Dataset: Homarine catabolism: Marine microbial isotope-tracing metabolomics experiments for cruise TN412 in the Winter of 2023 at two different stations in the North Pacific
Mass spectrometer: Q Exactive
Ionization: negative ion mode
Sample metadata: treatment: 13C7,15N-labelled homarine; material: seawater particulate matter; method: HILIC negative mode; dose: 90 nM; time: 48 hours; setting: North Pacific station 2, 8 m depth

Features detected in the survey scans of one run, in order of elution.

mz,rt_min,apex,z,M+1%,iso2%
121.028,12.23,4.5e5,-,-,-
61.017,12.23,4.2e5,-,-,-
172.976,12.23,1.4e5,-,-,-
61.037,12.27,4.3e4,-,-,-
190.974,12.29,8.9e4,-,-,-
88.039,12.29,5.6e4,-,-,-
94.040,12.29,4.8e4,-,-,-
158.046,12.30,7.8e4,-,-,-
117.020,12.30,7.6e4,-,-,-
159.030,12.30,5.6e4,-,-,-
108.044,12.30,4.8e4,-,-,-
158.035,12.30,4.7e4,-,-,-
131.035,12.32,4.8e5,-,-,-
122.035,12.32,3.7e5,-,-,-
132.983,12.32,3.6e5,-,-,-
66.009,12.32,3.6e5,-,-,-
133.051,12.32,3.3e5,-,-,-
124.051,12.32,2.2e5,-,-,-
121.040,12.32,1.9e5,-,-,-
189.078,12.32,1.8e5,-,-,-
149.046,12.32,1.8e5,-,-,-
116.024,12.32,1.7e5,-,-,-
133.040,12.32,1.2e5,-,-,-
161.083,12.32,9.2e4,-,-,-
205.159,12.32,8.8e4,-,-,-
169.051,12.32,7.1e4,-,-,-
147.030,12.32,6.4e4,-,-,-
204.089,12.32,6.0e4,-,-,-
94.004,12.32,5.9e4,-,-,-
196.062,12.32,5.8e4,-,-,-
146.054,12.32,5.7e4,-,-,-
115.029,12.32,5.3e4,-,-,-
199.062,12.32,5.3e4,-,-,-
155.035,12.32,5.0e4,-,-,-
188.094,12.32,4.5e4,-,-,-
238.949,12.33,1.1e5,-,-,-
143.035,12.33,4.8e4,-,-,-
141.001,12.35,9.0e4,-,-,-
210.059,12.35,8.8e4,-,-,-
256.911,12.35,4.6e4,-,-,-
151.039,12.35,4.3e4,-,-,-
146.045,12.37,1.7e5,-,-,-
134.981,12.37,1.3e5,-,-,-
346.056,12.37,1.1e5,-,-,-
283.264,12.37,9.0e4,-,-,-
206.952,12.37,8.7e4,-,-,-
212.018,12.37,4.3e4,-,-,-
61.017,12.38,3.6e5,-,-,-
157.015,12.38,2.3e5,-,-,-
92.049,12.38,1.1e5,-,-,-
61.027,12.38,5.5e4,-,-,-
61.017,12.40,2.4e5,-,-,-
94.029,12.40,9.1e4,-,-,-
211.912,12.40,5.3e4,-,-,-
67.029,12.41,1.4e5,-,-,-
173.046,12.41,1.0e5,-,-,-
112.039,12.41,6.1e4,-,-,-
158.072,12.41,5.5e4,-,-,-
95.060,12.41,5.0e4,-,-,-
188.954,12.41,4.8e4,-,-,-
84.044,12.41,4.5e4,-,-,-
151.050,12.41,4.2e4,-,-,-
104.034,12.43,1.0e5,-,-,-
61.027,12.43,6.1e4,-,-,-
195.051,12.43,5.4e4,-,-,-
108.019,12.44,2.2e5,-,-,-
103.998,12.44,8.3e4,-,-,-
192.972,12.47,4.9e4,-,-,-
191.057,12.49,5.9e4,-,-,-
61.001,12.50,2.8e5,-,-,-
74.024,12.50,2.5e5,-,-,-
193.073,12.50,5.7e4,-,-,-
71.013,12.50,5.3e4,-,-,-
130.040,12.52,4.4e5,1,6,-
122.035,12.52,4.2e5,-,-,-
90.009,12.52,3.1e5,-,-,-
146.071,12.52,1.8e5,-,-,-
89.013,12.52,1.6e5,-,-,-
173.083,12.52,1.5e5,-,-,-
96.056,12.52,1.4e5,-,-,-
146.035,12.52,1.3e5,-,-,-
190.073,12.52,1.1e5,-,-,-
166.062,12.52,1.1e5,-,-,-
201.078,12.52,1.0e5,-,-,-
184.062,12.52,9.7e4,-,-,-
188.057,12.52,9.3e4,-,-,-
120.019,12.52,9.3e4,-,-,-
191.093,12.52,7.0e4,-,-,-
117.045,12.52,5.2e4,-,-,-
215.051,12.52,4.9e4,-,-,-
93.045,12.52,4.6e4,-,-,-
158.035,12.52,4.6e4,-,-,-
94.963,12.54,4.5e4,-,-,-
256.947,12.55,5.8e4,-,-,-
214.048,12.57,4.5e5,-,-,-
199.073,12.57,4.7e4,-,-,-
213.074,12.61,1.4e5,-,-,-
61.036,12.61,6.8e4,-,-,-
272.054,12.63,1.1e5,-,-,-
61.003,12.65,8.2e4,-,-,-
61.027,12.66,6.7e4,-,-,-
188.023,12.66,5.7e4,-,-,-
186.025,12.68,3.2e5,-,-,-
107.065,12.68,8.9e4,-,-,-
244.016,12.68,5.3e4,-,-,-
284.009,12.68,4.7e4,-,-,-
103.052,12.69,1.3e5,-,-,-
129.031,12.69,9.2e4,-,-,-
226.018,12.69,8.8e4,-,-,-
134.048,12.69,6.6e4,-,-,-
170.996,12.69,4.6e4,-,-,-
169.024,12.69,4.2e4,-,-,-
152.059,12.71,4.8e5,-,-,-
168.027,12.71,2.6e5,-,-,-
149.055,12.71,1.6e5,-,-,-
150.058,12.71,1.0e5,-,-,-
151.056,12.71,1.0e5,-,-,-
202.003,12.71,9.5e4,-,-,-
150.052,12.71,7.6e4,-,-,-
72.008,12.71,5.8e4,-,-,-
131.082,12.71,5.3e4,-,-,-
315.069,12.71,4.9e4,-,-,-
113.035,12.72,9.0e4,-,-,-
106.068,12.72,6.9e4,-,-,-
194.996,12.74,8.5e4,-,-,-
181.014,12.75,6.9e4,-,-,-
61.018,12.79,2.0e5,-,-,-
193.072,12.79,5.8e4,-,-,-
61.005,12.82,5.4e4,-,-,-
182.058,12.85,5.6e4,-,-,-
361.006,12.85,4.2e4,-,-,-
339.037,12.86,1.0e5,-,-,-
78.958,12.86,6.3e4,-,-,-
61.011,12.86,4.7e4,-,-,-
339.024,12.88,1.2e5,-,-,-
160.061,12.88,1.1e5,-,-,-
82.029,12.94,4.6e5,-,-,-
125.035,12.94,1.6e5,-,-,-
134.071,12.94,1.3e5,-,-,-
172.062,12.94,1.2e5,-,-,-
172.010,12.94,7.2e4,-,-,-
204.089,12.94,7.0e4,-,-,-
117.045,12.94,5.8e4,-,-,-
122.071,12.94,5.2e4,-,-,-
146.054,12.94,4.7e4,-,-,-
132.029,12.95,4.8e5,1,8,-
133.026,12.95,7.0e4,-,-,-
61.001,12.97,2.1e5,-,-,-
149.046,12.97,1.7e5,-,-,-
116.024,12.97,1.4e5,-,-,-
160.051,12.97,1.3e5,-,-,-
88.039,12.97,7.2e4,-,-,-
179.057,12.97,5.5e4,-,-,-
76.003,12.97,4.8e4,-,-,-
61.017,12.99,2.2e5,-,-,-
114.019,12.99,8.4e4,-,-,-
211.912,13.00,4.6e4,-,-,-
61.017,13.02,3.0e5,-,-,-
131.035,13.03,4.0e5,-,-,-
84.027,13.03,4.6e4,-,-,-
116.927,13.08,2.1e5,-,-,-
61.002,13.10,1.9e5,-,-,-
248.922,13.10,4.3e4,-,-,-
415.146,13.14,1.9e5,1,18,-
230.105,13.14,6.1e4,-,-,-
211.074,13.14,5.3e4,-,-,-
121.059,13.14,4.4e4,-,-,-
61.001,13.21,3.6e5,-,-,-
171.006,13.24,1.7e5,-,-,-
200.057,13.26,5.5e4,-,-,-
149.054,13.26,4.7e4,-,-,-
148.112,13.26,4.5e4,-,-,-
169.051,13.26,4.3e4,-,-,-
265.910,13.27,5.2e4,-,-,-
215.009,13.27,4.9e4,-,-,-
61.017,13.29,3.4e5,-,-,-
73.028,13.29,1.8e5,-,-,-
61.006,13.29,5.7e4,-,-,-
61.018,13.30,1.2e5,-,-,-
264.928,13.32,6.2e4,-,-,-
245.914,13.32,4.7e4,-,-,-
147.029,13.33,1.6e5,-,-,-
165.019,13.33,8.4e4,-,-,-
274.909,13.33,4.2e4,-,-,-
323.029,13.37,6.1e4,-,-,-
256.911,13.40,4.7e4,-,-,-
132.983,13.44,4.5e5,-,-,-
61.002,13.44,2.9e5,-,-,-
61.027,13.44,6.2e4,-,-,-
213.074,13.46,1.2e5,-,-,-
196.063,13.46,5.5e4,-,-,-
146.054,13.46,4.3e4,-,-,-
61.004,13.48,5.1e4,-,-,-
203.928,13.49,6.1e4,-,-,-
200.057,13.49,4.6e4,-,-,-
246.913,13.49,4.3e4,-,-,-
304.921,13.51,5.3e4,-,-,-
61.005,13.51,5.3e4,-,-,-
167.997,13.51,4.3e4,-,-,-
145.013,13.52,1.3e5,-,-,-
